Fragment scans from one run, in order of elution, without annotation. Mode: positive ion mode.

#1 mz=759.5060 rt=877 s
{"peaks": [[431.283, 1.00], [718.996, 0.88], [714.513, 0.64], [503.418, 0.36], [537.198, 0.36], [736.503, 0.36], [740.839, 0.34], [590.006, 0.33], [740.525, 0.32], [346.049, 0.30], [618.516, 0.30], [207.139, 0.29], [687.029, 0.29], [283.054, 0.27], [425.318, 0.27], [507.443, 0.27], [660.611, 0.27], [609.489, 0.26], [133.096, 0.25], [491.341, 0.25], [505.317, 0.25], [657.625, 0.25]]}

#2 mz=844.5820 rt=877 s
{"peaks": [[844.582, 1.00], [839.542, 0.06], [603.401, 0.05], [354.218, 0.05], [554.382, 0.05], [796.770, 0.04], [825.543, 0.04], [817.461, 0.04], [405.191, 0.04], [539.082, 0.04], [574.387, 0.04], [745.441, 0.04], [692.103, 0.04], [367.197, 0.03], [556.816, 0.03], [157.121, 0.03], [538.445, 0.03], [538.502, 0.03], [597.343, 0.03], [275.171, 0.03], [555.931, 0.03], [740.030, 0.03]]}

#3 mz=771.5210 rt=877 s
{"peaks": [[771.532, 1.00], [459.314, 0.44], [728.732, 0.41], [750.825, 0.34], [116.085, 0.29], [157.118, 0.27], [444.815, 0.23], [723.482, 0.23], [376.065, 0.23], [740.360, 0.20], [755.398, 0.20], [175.136, 0.18], [593.400, 0.18], [115.069, 0.17], [334.920, 0.17], [692.494, 0.17], [117.093, 0.16], [287.178, 0.16], [739.388, 0.16], [288.177, 0.15], [495.329, 0.15], [762.027, 0.15]]}

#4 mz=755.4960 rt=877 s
{"peaks": [[755.497, 1.00], [725.497, 0.24], [625.585, 0.20], [713.547, 0.14], [736.161, 0.10], [638.904, 0.10], [146.098, 0.08], [425.400, 0.08], [735.840, 0.08], [694.505, 0.07], [192.111, 0.07], [389.260, 0.07], [665.465, 0.07], [702.454, 0.07], [100.115, 0.06], [175.131, 0.06], [291.207, 0.06], [349.260, 0.06], [411.767, 0.06], [610.404, 0.06], [692.939, 0.06], [731.474, 0.06]]}

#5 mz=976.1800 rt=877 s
{"peaks": [[976.169, 1.00], [942.762, 0.04], [597.921, 0.03], [931.559, 0.03], [683.508, 0.03], [930.604, 0.03], [903.623, 0.02], [173.115, 0.02], [815.753, 0.02], [766.178, 0.02], [422.157, 0.02], [836.785, 0.02], [197.131, 0.02], [871.042, 0.02], [900.957, 0.02]]}

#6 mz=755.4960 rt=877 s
{"peaks": [[755.494, 1.00], [542.257, 0.51], [60.053, 0.25], [302.207, 0.13], [719.535, 0.12], [325.205, 0.11], [554.365, 0.10], [709.522, 0.10], [233.184, 0.10], [304.023, 0.10], [368.956, 0.10], [389.248, 0.10], [566.510, 0.10], [736.475, 0.10], [133.089, 0.09], [292.130, 0.09], [560.415, 0.09], [738.507, 0.09], [410.083, 0.08], [447.284, 0.08], [649.038, 0.08], [99.078, 0.08]]}

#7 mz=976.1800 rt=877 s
{"peaks": [[976.169, 1.00], [684.983, 0.04], [819.553, 0.03], [775.864, 0.02], [365.201, 0.02], [851.563, 0.02], [387.211, 0.02], [430.019, 0.02], [479.128, 0.02], [514.018, 0.02], [911.103, 0.02], [690.568, 0.02], [968.211, 0.02]]}

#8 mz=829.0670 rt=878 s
{"peaks": [[829.068, 1.00], [377.240, 0.04], [659.418, 0.03], [749.790, 0.03], [791.897, 0.03], [609.402, 0.03], [750.261, 0.02], [722.096, 0.02], [755.612, 0.02], [693.126, 0.02], [545.482, 0.02], [482.021, 0.02], [450.809, 0.02], [113.064, 0.02], [767.237, 0.02], [413.705, 0.01], [440.134, 0.01], [555.353, 0.01], [769.642, 0.01], [512.176, 0.01], [731.810, 0.01], [175.139, 0.01]]}

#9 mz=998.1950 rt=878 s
{"peaks": [[998.184, 1.00], [980.375, 0.02], [916.953, 0.02], [741.472, 0.02], [769.202, 0.02], [990.675, 0.02], [650.402, 0.02], [820.513, 0.02], [895.741, 0.02], [175.139, 0.02], [669.493, 0.02], [801.468, 0.02], [920.233, 0.02], [656.422, 0.01], [898.650, 0.01], [666.534, 0.01], [693.448, 0.01], [911.216, 0.01], [59.050, 0.01], [902.630, 0.01], [995.901, 0.01], [828.697, 0.01]]}

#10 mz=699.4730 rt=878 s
{"peaks": [[699.482, 1.00], [273.179, 0.14], [597.418, 0.13], [661.554, 0.09], [665.531, 0.09], [586.440, 0.07], [301.226, 0.07], [658.975, 0.07], [445.038, 0.06], [674.117, 0.06], [681.524, 0.05], [355.306, 0.05], [659.479, 0.05], [679.446, 0.05], [239.145, 0.04], [303.232, 0.04], [654.441, 0.04], [687.120, 0.04], [469.355, 0.04], [656.601, 0.04], [696.445, 0.04], [493.295, 0.04]]}

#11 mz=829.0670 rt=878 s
{"peaks": [[829.071, 1.00], [742.371, 0.05], [580.047, 0.03], [814.687, 0.03], [827.116, 0.02], [681.433, 0.02], [283.265, 0.02], [605.694, 0.02], [479.253, 0.02], [692.808, 0.02], [745.152, 0.02], [746.970, 0.02], [808.579, 0.02], [100.925, 0.02], [379.260, 0.02], [617.453, 0.02], [628.602, 0.02], [658.430, 0.02], [699.783, 0.02], [813.168, 0.02], [297.273, 0.01], [358.813, 0.01]]}

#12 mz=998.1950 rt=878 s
{"peaks": [[998.181, 1.00], [880.048, 0.04], [800.184, 0.03], [780.837, 0.02], [970.670, 0.02], [687.449, 0.02], [957.930, 0.02], [655.236, 0.02], [906.571, 0.02], [486.829, 0.02], [496.162, 0.02], [694.029, 0.02], [913.173, 0.02], [341.781, 0.02], [848.530, 0.02], [653.518, 0.02], [885.025, 0.02], [985.460, 0.02]]}

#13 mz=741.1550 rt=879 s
{"peaks": [[609.407, 1.00], [101.121, 0.84], [583.868, 0.62], [259.197, 0.60], [175.138, 0.56], [693.993, 0.56], [696.273, 0.56], [553.173, 0.50], [158.120, 0.48], [517.840, 0.44], [679.467, 0.42], [243.177, 0.38], [340.892, 0.36], [362.998, 0.36], [430.302, 0.36]]}

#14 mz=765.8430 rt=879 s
{"peaks": [[765.835, 1.00], [102.096, 0.09], [331.221, 0.08], [481.214, 0.07], [427.298, 0.05], [483.348, 0.05], [678.458, 0.05], [518.132, 0.04], [627.180, 0.04], [293.927, 0.04], [229.141, 0.04], [247.163, 0.04], [684.597, 0.04], [345.233, 0.04], [405.233, 0.04], [531.356, 0.04], [579.130, 0.04], [719.515, 0.04], [189.178, 0.04], [415.316, 0.04], [597.607, 0.04], [718.789, 0.04]]}

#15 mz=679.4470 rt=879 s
{"peaks": [[679.439, 1.00], [123.126, 0.31], [427.374, 0.16], [584.386, 0.15], [635.009, 0.14], [59.057, 0.13], [303.236, 0.13], [177.126, 0.10], [351.220, 0.09], [527.385, 0.09], [271.264, 0.09], [355.072, 0.09], [563.541, 0.09], [276.083, 0.08], [335.032, 0.08], [634.401, 0.08], [634.907, 0.08]]}

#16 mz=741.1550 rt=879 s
{"peaks": [[741.150, 1.00], [547.388, 0.10], [59.054, 0.10], [547.533, 0.09], [541.243, 0.09], [215.138, 0.08], [668.500, 0.08], [739.513, 0.08], [628.969, 0.08], [727.121, 0.08], [649.806, 0.07], [209.103, 0.07], [387.182, 0.07], [497.070, 0.07], [485.302, 0.07], [627.927, 0.07], [699.098, 0.07], [131.074, 0.06], [159.142, 0.06], [277.210, 0.06], [349.403, 0.06], [370.992, 0.06]]}

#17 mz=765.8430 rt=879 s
{"peaks": [[765.854, 1.00], [325.312, 0.22], [383.223, 0.16], [640.412, 0.16], [132.989, 0.12], [543.367, 0.12], [576.423, 0.12], [693.468, 0.12], [701.108, 0.12], [683.946, 0.11], [375.257, 0.10], [689.550, 0.10], [366.735, 0.10], [380.776, 0.10], [425.103, 0.10], [463.252, 0.10], [664.439, 0.10], [722.593, 0.10], [186.117, 0.09], [212.981, 0.09], [394.186, 0.09], [423.033, 0.09]]}

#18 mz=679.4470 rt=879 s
{"peaks": [[255.244, 1.00], [409.789, 0.81], [270.251, 0.59], [639.305, 0.45], [256.233, 0.45], [661.602, 0.44], [423.127, 0.36], [408.247, 0.32], [414.470, 0.32], [256.225, 0.27], [127.148, 0.27], [133.088, 0.27], [303.097, 0.27], [667.622, 0.27], [87.082, 0.24], [301.071, 0.24], [437.213, 0.24], [565.250, 0.24]]}

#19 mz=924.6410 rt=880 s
{"peaks": [[924.631, 1.00], [298.755, 0.03], [447.302, 0.03], [327.270, 0.03], [756.484, 0.03], [59.052, 0.02], [291.227, 0.02], [281.180, 0.02], [597.479, 0.02], [885.483, 0.02], [655.082, 0.02], [840.654, 0.02], [902.585, 0.02], [491.351, 0.02], [114.133, 0.01], [141.156, 0.01], [528.917, 0.01], [897.233, 0.01], [789.503, 0.01], [896.083, 0.01], [627.281, 0.01], [630.226, 0.01]]}

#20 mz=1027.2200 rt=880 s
{"peaks": [[828.811, 1.00], [844.099, 0.93], [839.245, 0.65], [655.422, 0.50], [990.199, 0.50], [902.084, 0.44], [491.411, 0.41], [874.617, 0.40], [997.666, 0.35], [554.931, 0.34], [183.951, 0.30], [754.039, 0.30], [760.826, 0.30], [986.908, 0.29], [773.289, 0.26], [925.439, 0.26], [285.079, 0.25], [825.553, 0.25], [775.508, 0.22], [838.228, 0.22], [946.938, 0.22], [982.636, 0.22]]}

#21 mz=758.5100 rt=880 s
{"peaks": [[758.520, 1.00], [247.100, 0.28], [737.159, 0.27], [750.562, 0.27], [274.188, 0.21], [711.619, 0.19], [188.103, 0.19], [457.268, 0.16], [566.539, 0.16], [527.354, 0.16], [722.708, 0.16], [734.481, 0.16], [609.413, 0.14], [142.078, 0.14], [429.085, 0.13], [75.041, 0.13], [243.143, 0.12], [413.746, 0.11], [503.129, 0.11], [603.873, 0.11], [679.496, 0.11], [750.964, 0.11]]}

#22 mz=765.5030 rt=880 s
{"peaks": [[765.498, 1.00], [731.572, 0.09], [719.494, 0.06], [353.158, 0.05], [718.804, 0.05], [720.230, 0.05], [732.813, 0.04], [555.558, 0.04], [440.778, 0.04], [360.252, 0.03], [447.312, 0.03], [175.137, 0.03], [229.047, 0.03], [610.068, 0.03], [255.996, 0.03], [402.823, 0.03], [452.199, 0.03], [721.474, 0.03], [332.862, 0.02], [481.295, 0.02], [97.059, 0.02]]}

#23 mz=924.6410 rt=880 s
{"peaks": [[924.633, 1.00], [878.226, 0.03], [781.499, 0.02], [696.664, 0.02], [897.601, 0.02], [445.286, 0.02], [818.609, 0.02], [355.061, 0.02], [629.358, 0.02], [711.588, 0.02], [884.036, 0.02], [117.099, 0.02], [886.108, 0.02]]}

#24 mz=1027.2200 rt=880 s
{"peaks": [[1027.205, 1.00], [731.473, 0.03], [624.294, 0.02], [693.633, 0.02], [809.218, 0.02], [828.353, 0.02], [880.069, 0.02], [614.377, 0.02], [999.165, 0.02], [847.397, 0.02], [986.974, 0.02], [289.195, 0.02], [689.116, 0.02], [927.725, 0.02], [998.689, 0.02], [1020.057, 0.02], [191.062, 0.01], [736.818, 0.01], [1013.068, 0.01]]}

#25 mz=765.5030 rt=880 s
{"peaks": [[765.497, 1.00], [325.312, 0.25], [692.475, 0.12], [175.135, 0.09], [737.844, 0.07], [213.811, 0.06], [301.200, 0.06], [491.398, 0.06], [538.487, 0.06], [558.119, 0.06], [595.385, 0.06], [737.547, 0.06], [750.982, 0.06], [233.185, 0.05], [357.141, 0.05], [587.371, 0.05], [724.970, 0.05], [371.253, 0.05], [724.484, 0.05], [353.228, 0.05], [600.050, 0.05], [737.177, 0.05]]}

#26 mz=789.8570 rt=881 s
{"peaks": [[789.862, 1.00], [100.109, 0.05], [250.054, 0.04], [116.078, 0.04], [671.969, 0.03], [699.661, 0.02], [117.092, 0.02], [629.522, 0.02], [485.449, 0.02], [610.472, 0.02], [632.405, 0.02], [653.467, 0.02], [731.439, 0.02], [167.142, 0.02], [343.336, 0.02], [766.244, 0.02], [679.453, 0.02], [301.071, 0.02], [301.138, 0.02], [387.236, 0.02], [532.943, 0.02], [618.405, 0.02]]}

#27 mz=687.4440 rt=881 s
{"peaks": [[687.454, 1.00], [273.178, 0.16], [175.140, 0.14], [115.078, 0.12], [661.422, 0.08], [309.224, 0.07], [319.225, 0.07], [503.315, 0.06], [133.087, 0.06], [281.054, 0.06], [386.283, 0.06], [622.443, 0.05], [645.995, 0.04], [67.015, 0.04], [289.093, 0.04], [326.242, 0.04], [563.375, 0.04], [213.011, 0.04], [468.131, 0.04], [659.089, 0.04], [660.464, 0.04], [539.380, 0.03]]}

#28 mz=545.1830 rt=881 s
{"peaks": [[83.090, 1.00], [500.411, 0.90], [518.273, 0.79], [334.295, 0.64], [368.046, 0.62], [259.020, 0.60], [475.652, 0.52], [317.138, 0.48], [487.334, 0.48], [420.007, 0.45], [174.135, 0.43], [433.371, 0.43], [505.418, 0.43], [528.478, 0.43]]}

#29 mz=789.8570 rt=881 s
{"peaks": [[789.860, 1.00], [742.773, 0.06], [435.273, 0.06], [673.439, 0.06], [724.306, 0.04], [757.840, 0.04], [630.505, 0.04], [615.060, 0.03], [115.079, 0.03], [774.505, 0.03], [644.107, 0.03], [637.414, 0.03], [770.512, 0.03], [762.477, 0.02], [517.419, 0.02], [633.421, 0.02], [744.729, 0.02], [787.761, 0.02], [137.130, 0.02], [655.530, 0.02], [735.500, 0.02], [761.161, 0.02]]}

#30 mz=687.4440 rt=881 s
{"peaks": [[564.860, 1.00], [447.289, 0.71], [203.188, 0.57], [675.651, 0.57], [679.463, 0.54], [348.904, 0.52], [659.104, 0.48], [682.745, 0.48], [174.125, 0.46], [145.101, 0.43], [647.386, 0.43], [350.307, 0.41], [438.293, 0.39], [557.064, 0.38], [613.346, 0.36], [155.088, 0.34], [233.177, 0.34], [563.382, 0.34], [670.481, 0.34], [148.949, 0.33], [487.325, 0.33], [578.559, 0.33]]}

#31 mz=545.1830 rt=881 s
{"peaks": [[421.165, 1.00], [501.326, 0.54], [430.905, 0.50], [82.081, 0.43], [433.099, 0.41], [454.277, 0.33], [258.079, 0.32], [499.278, 0.30], [411.220, 0.29], [151.098, 0.28], [209.193, 0.26], [124.118, 0.24], [212.004, 0.24], [265.276, 0.24], [319.188, 0.24]]}

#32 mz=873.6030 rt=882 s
{"peaks": [[873.590, 1.00], [855.538, 0.21], [592.498, 0.10], [694.455, 0.10], [273.211, 0.10], [595.406, 0.09], [555.275, 0.08], [235.159, 0.07], [244.162, 0.07], [443.328, 0.07], [275.155, 0.07], [828.690, 0.07], [832.983, 0.07], [117.088, 0.07], [532.840, 0.07], [856.797, 0.07], [450.071, 0.06], [825.703, 0.06], [562.133, 0.06], [845.996, 0.06], [739.028, 0.05], [196.096, 0.05]]}

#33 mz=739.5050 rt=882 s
{"peaks": [[739.498, 1.00], [598.907, 0.79], [293.205, 0.54], [364.780, 0.51], [273.148, 0.46], [273.180, 0.39], [503.332, 0.38], [669.392, 0.36], [711.483, 0.36], [438.283, 0.35], [281.201, 0.34], [491.368, 0.34], [183.109, 0.31], [655.484, 0.30], [737.492, 0.30], [233.180, 0.29], [487.817, 0.29], [540.365, 0.29], [247.127, 0.28], [609.404, 0.28], [629.428, 0.28], [481.421, 0.27]]}

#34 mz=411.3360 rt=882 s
{"peaks": [[81.067, 1.00], [273.257, 0.98], [81.077, 0.90], [143.095, 0.83], [213.163, 0.71], [281.141, 0.71], [109.097, 0.63], [83.082, 0.59], [214.168, 0.56], [247.134, 0.56], [87.029, 0.54], [107.083, 0.51], [259.124, 0.51], [283.198, 0.51], [163.150, 0.49], [173.133, 0.49], [238.177, 0.49], [317.236, 0.49], [333.241, 0.49], [100.107, 0.46], [121.065, 0.46], [159.019, 0.46]]}

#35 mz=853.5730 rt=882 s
{"peaks": [[853.563, 1.00], [330.211, 0.43], [793.693, 0.10], [672.043, 0.09], [101.063, 0.09], [544.392, 0.08], [190.161, 0.08], [815.619, 0.08], [836.663, 0.08], [810.000, 0.06], [175.101, 0.06], [795.284, 0.06], [799.874, 0.06], [547.426, 0.06], [553.127, 0.05], [787.020, 0.05], [846.621, 0.05], [848.541, 0.05], [661.373, 0.05], [791.373, 0.05], [676.131, 0.05], [701.927, 0.05]]}

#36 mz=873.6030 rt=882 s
{"peaks": [[873.604, 1.00], [313.216, 0.18], [411.331, 0.12], [781.986, 0.10], [302.216, 0.08], [386.870, 0.07], [638.661, 0.07], [638.330, 0.06], [857.545, 0.06], [175.127, 0.05], [704.948, 0.05], [707.122, 0.05], [760.837, 0.05], [706.420, 0.04], [841.642, 0.04], [335.226, 0.04], [806.530, 0.04], [291.183, 0.04], [654.809, 0.04], [663.223, 0.04], [692.462, 0.04], [829.535, 0.04]]}

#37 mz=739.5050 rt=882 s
{"peaks": [[711.824, 1.00], [467.803, 0.61], [712.145, 0.43], [607.405, 0.40], [185.119, 0.39], [511.840, 0.38], [526.324, 0.36], [197.117, 0.35], [335.225, 0.32], [281.159, 0.27], [691.468, 0.25], [446.293, 0.22], [717.117, 0.21], [718.962, 0.21], [395.240, 0.20], [496.315, 0.20], [173.115, 0.17], [203.780, 0.17], [627.920, 0.17], [208.146, 0.17], [621.405, 0.17], [159.138, 0.16]]}

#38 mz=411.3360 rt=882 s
{"peaks": [[145.110, 1.00], [275.283, 0.79], [393.358, 0.61], [403.165, 0.61], [237.116, 0.58], [136.071, 0.49], [147.122, 0.47], [261.040, 0.47], [107.051, 0.46], [292.910, 0.46], [81.071, 0.44], [177.171, 0.44], [235.187, 0.44], [314.118, 0.37], [129.065, 0.35], [201.132, 0.35], [213.162, 0.35], [215.184, 0.33], [107.078, 0.32], [174.012, 0.32], [269.225, 0.32], [278.110, 0.32]]}

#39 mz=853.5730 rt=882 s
{"peaks": [[853.563, 1.00], [848.346, 0.18], [610.520, 0.08], [393.293, 0.07], [711.486, 0.06], [609.402, 0.06], [726.815, 0.06], [463.290, 0.05], [376.097, 0.05], [717.142, 0.05], [803.199, 0.05], [808.625, 0.04], [750.877, 0.04], [836.711, 0.04], [156.096, 0.04], [233.170, 0.04], [675.755, 0.04], [808.941, 0.04], [829.555, 0.04]]}

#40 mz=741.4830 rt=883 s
{"peaks": [[741.486, 1.00], [610.415, 0.17], [131.059, 0.09], [433.263, 0.07], [701.429, 0.07], [292.241, 0.07], [714.806, 0.07], [562.387, 0.05], [237.154, 0.05], [719.495, 0.05], [332.149, 0.05], [542.961, 0.05], [117.090, 0.05], [407.310, 0.05], [500.293, 0.04], [574.945, 0.04], [273.204, 0.04], [339.036, 0.04], [620.407, 0.04], [244.167, 0.04], [369.367, 0.04], [632.472, 0.04]]}

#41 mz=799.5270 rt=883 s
{"peaks": [[799.526, 1.00], [790.739, 0.19], [117.096, 0.08], [285.163, 0.06], [752.307, 0.06], [609.421, 0.05], [347.883, 0.05], [630.981, 0.05], [157.126, 0.05], [494.288, 0.05], [263.145, 0.05], [728.163, 0.04], [99.078, 0.04], [115.076, 0.04], [282.042, 0.04], [333.187, 0.04], [391.354, 0.04], [596.946, 0.04], [765.514, 0.04], [245.158, 0.04], [278.281, 0.04], [361.267, 0.04]]}

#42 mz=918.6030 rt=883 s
{"peaks": [[918.600, 1.00], [521.414, 0.11], [403.101, 0.07], [860.917, 0.06], [838.504, 0.06], [769.194, 0.06], [742.127, 0.05], [856.662, 0.04], [833.889, 0.04], [610.905, 0.04], [663.468, 0.04], [304.965, 0.03], [741.831, 0.03], [642.397, 0.03]]}

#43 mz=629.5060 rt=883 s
{"peaks": [[629.510, 1.00], [373.271, 0.23], [589.422, 0.17], [566.492, 0.15], [609.388, 0.14], [586.896, 0.14], [272.974, 0.13], [115.078, 0.12], [117.093, 0.12], [148.988, 0.12], [369.098, 0.12], [609.408, 0.12], [461.409, 0.12], [528.934, 0.10], [543.292, 0.10], [286.276, 0.10], [554.361, 0.10]]}

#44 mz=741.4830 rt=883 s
{"peaks": [[741.490, 1.00], [523.482, 0.11], [628.478, 0.08], [545.129, 0.07], [722.122, 0.07], [241.748, 0.06], [467.377, 0.05], [57.033, 0.05], [715.461, 0.05], [81.029, 0.04], [289.306, 0.04], [173.154, 0.04], [381.349, 0.04], [510.045, 0.04], [573.003, 0.04], [596.934, 0.04], [241.203, 0.04], [301.184, 0.04], [555.160, 0.04], [658.778, 0.04], [157.117, 0.04], [537.330, 0.04]]}

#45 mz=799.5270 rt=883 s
{"peaks": [[799.538, 1.00], [299.216, 0.06], [765.925, 0.05], [771.488, 0.05], [779.463, 0.04], [186.125, 0.04], [249.229, 0.04], [759.564, 0.04], [101.094, 0.04], [726.177, 0.04], [741.493, 0.04], [293.171, 0.03], [687.132, 0.03], [714.980, 0.03], [533.140, 0.03], [610.929, 0.03], [674.986, 0.03], [245.071, 0.03], [613.499, 0.03]]}

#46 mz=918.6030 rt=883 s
{"peaks": [[918.596, 1.00], [739.076, 0.05], [795.554, 0.04], [74.097, 0.03], [284.997, 0.03], [860.907, 0.03], [255.191, 0.03], [726.496, 0.03], [818.679, 0.03], [911.666, 0.03], [320.110, 0.03], [609.733, 0.03], [559.347, 0.03], [804.213, 0.03], [489.974, 0.03], [100.085, 0.02], [545.331, 0.02], [725.375, 0.02], [858.563, 0.02], [449.343, 0.02], [620.920, 0.02], [715.380, 0.02]]}

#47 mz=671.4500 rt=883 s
{"peaks": [[632.497, 1.00], [416.757, 0.72], [610.740, 0.41], [293.092, 0.40], [387.275, 0.38], [244.160, 0.32], [247.828, 0.32], [643.436, 0.31], [393.254, 0.30], [637.400, 0.30], [380.242, 0.24], [177.112, 0.22], [384.285, 0.22], [400.268, 0.22], [609.724, 0.22], [630.434, 0.22], [664.104, 0.22], [215.145, 0.21], [379.064, 0.21], [641.441, 0.21], [452.083, 0.20], [197.156, 0.19]]}

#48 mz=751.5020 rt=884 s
{"peaks": [[751.500, 1.00], [98.081, 0.06], [661.091, 0.04], [301.202, 0.03], [535.360, 0.03], [115.109, 0.03], [597.200, 0.03], [412.925, 0.03], [450.948, 0.03], [549.375, 0.03], [641.482, 0.03], [733.493, 0.03], [368.137, 0.02], [589.516, 0.02], [147.118, 0.02], [400.172, 0.02], [565.366, 0.02]]}

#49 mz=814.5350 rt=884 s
{"peaks": [[814.544, 1.00], [798.269, 0.06], [214.150, 0.05], [272.171, 0.05], [736.161, 0.05], [493.310, 0.05], [137.134, 0.04], [197.098, 0.04], [485.115, 0.04], [713.514, 0.04], [603.423, 0.04], [729.604, 0.03], [785.577, 0.03], [180.119, 0.03], [327.190, 0.03], [610.078, 0.03], [796.188, 0.03], [293.218, 0.03], [420.813, 0.03], [546.613, 0.03], [582.386, 0.03], [652.981, 0.03]]}

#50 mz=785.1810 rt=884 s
{"peaks": [[757.809, 1.00], [519.318, 0.78], [679.467, 0.77], [604.890, 0.73], [572.693, 0.67], [344.172, 0.62], [609.794, 0.60], [465.312, 0.50], [598.397, 0.45], [541.088, 0.43], [750.489, 0.43], [101.098, 0.42], [456.856, 0.42], [488.210, 0.42], [616.389, 0.42], [679.492, 0.42], [771.171, 0.42], [658.096, 0.40], [669.216, 0.38], [225.099, 0.37], [237.119, 0.37], [685.543, 0.37]]}

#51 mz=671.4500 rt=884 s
{"peaks": [[393.979, 1.00], [327.331, 0.70], [576.904, 0.70], [177.116, 0.67], [648.444, 0.63], [557.450, 0.56], [631.433, 0.56], [534.380, 0.54], [654.498, 0.54], [438.301, 0.52], [444.348, 0.50], [504.320, 0.50], [321.198, 0.48], [571.427, 0.48], [333.109, 0.46], [423.259, 0.46], [641.918, 0.46], [644.430, 0.46], [133.080, 0.43], [360.215, 0.43], [429.782, 0.43], [438.284, 0.43]]}

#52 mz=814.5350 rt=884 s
{"peaks": [[814.536, 1.00], [692.452, 0.16], [682.189, 0.10], [738.164, 0.08], [691.039, 0.06], [711.436, 0.06], [598.485, 0.05], [186.087, 0.05], [429.091, 0.04], [244.171, 0.04], [609.461, 0.04], [298.744, 0.04], [429.291, 0.03], [453.110, 0.03], [646.442, 0.03], [658.765, 0.03], [695.445, 0.03], [794.542, 0.03], [442.083, 0.03], [576.256, 0.03], [745.477, 0.03], [279.091, 0.03]]}

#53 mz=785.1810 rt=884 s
{"peaks": [[785.190, 1.00], [223.140, 0.09], [541.382, 0.08], [771.509, 0.08], [443.379, 0.08], [737.543, 0.08], [561.492, 0.08], [667.688, 0.08], [582.372, 0.07], [115.082, 0.07], [595.906, 0.07], [331.209, 0.06], [679.449, 0.06], [173.115, 0.06], [273.160, 0.06], [302.103, 0.05], [616.484, 0.05], [99.070, 0.05], [303.134, 0.05], [623.479, 0.05], [730.434, 0.05], [777.119, 0.05]]}

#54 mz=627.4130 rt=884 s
{"peaks": [[627.415, 1.00], [609.739, 0.46], [409.275, 0.34], [452.177, 0.34], [617.797, 0.27], [604.720, 0.26], [525.858, 0.23], [599.076, 0.22], [89.061, 0.19], [459.134, 0.19], [83.085, 0.18], [101.102, 0.18], [586.961, 0.18], [355.069, 0.17], [583.208, 0.17], [288.037, 0.16], [389.261, 0.16], [515.358, 0.16]]}

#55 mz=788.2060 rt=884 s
{"peaks": [[278.984, 1.00], [590.914, 0.72], [700.960, 0.62], [648.065, 0.59], [619.389, 0.53], [711.471, 0.53], [664.912, 0.51], [269.964, 0.45], [429.788, 0.45], [433.841, 0.45], [624.377, 0.45], [399.332, 0.43], [761.408, 0.43], [218.002, 0.40], [272.179, 0.40], [554.376, 0.40], [681.474, 0.40], [738.505, 0.40], [739.474, 0.38], [481.439, 0.36], [752.056, 0.36], [489.692, 0.34]]}

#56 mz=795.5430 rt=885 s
{"peaks": [[795.539, 1.00], [233.175, 0.10], [757.623, 0.08], [378.737, 0.07], [664.443, 0.06], [175.138, 0.06], [611.354, 0.06], [546.259, 0.05], [662.440, 0.05], [752.450, 0.05], [768.478, 0.05], [255.153, 0.05], [450.802, 0.05], [599.398, 0.05], [146.112, 0.04], [157.097, 0.04], [356.249, 0.04], [476.060, 0.04], [539.348, 0.04], [686.654, 0.04], [737.128, 0.04], [175.125, 0.04]]}

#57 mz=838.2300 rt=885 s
{"peaks": [[838.223, 1.00], [771.467, 0.21], [504.891, 0.19], [706.952, 0.19], [205.198, 0.14], [638.418, 0.13], [191.119, 0.13], [281.317, 0.12], [628.225, 0.11], [811.420, 0.11], [559.526, 0.11], [505.307, 0.10], [564.544, 0.10], [606.932, 0.10], [260.098, 0.09], [391.977, 0.09], [560.525, 0.09]]}

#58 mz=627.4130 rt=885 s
{"peaks": [[609.407, 1.00], [556.043, 0.85], [215.139, 0.58], [553.654, 0.35], [588.414, 0.35], [497.807, 0.32], [309.195, 0.30], [380.249, 0.30], [175.101, 0.29], [371.159, 0.28], [503.340, 0.28], [507.323, 0.28], [468.289, 0.27], [510.748, 0.27], [285.069, 0.25], [438.283, 0.25], [467.304, 0.25], [520.876, 0.25], [604.835, 0.25], [177.115, 0.24], [257.156, 0.24]]}

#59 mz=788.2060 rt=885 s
{"peaks": [[331.238, 1.00], [438.785, 0.33], [731.575, 0.31], [772.523, 0.31], [99.076, 0.28], [336.201, 0.28], [252.158, 0.25], [248.830, 0.23], [259.130, 0.23], [628.751, 0.22], [742.605, 0.22], [337.204, 0.21], [629.364, 0.21], [770.629, 0.21], [447.257, 0.20], [302.206, 0.19], [602.534, 0.19], [231.192, 0.18], [788.199, 0.18], [471.172, 0.17]]}

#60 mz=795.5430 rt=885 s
{"peaks": [[795.552, 1.00], [496.056, 0.13], [728.603, 0.11], [243.155, 0.10], [416.359, 0.08], [243.874, 0.08], [734.088, 0.08], [660.189, 0.07], [687.860, 0.07], [415.118, 0.06], [601.398, 0.06], [768.487, 0.06], [81.038, 0.06], [173.118, 0.06], [755.479, 0.06], [175.140, 0.05], [604.617, 0.05], [303.052, 0.05], [311.234, 0.05], [426.993, 0.05], [157.124, 0.05], [495.357, 0.05]]}

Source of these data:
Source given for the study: cover crops
Preparation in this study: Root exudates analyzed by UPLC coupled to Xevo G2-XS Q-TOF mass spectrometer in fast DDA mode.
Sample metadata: material: root exudate
Data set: CoverCrop RootExudates LCMS/MS DDA
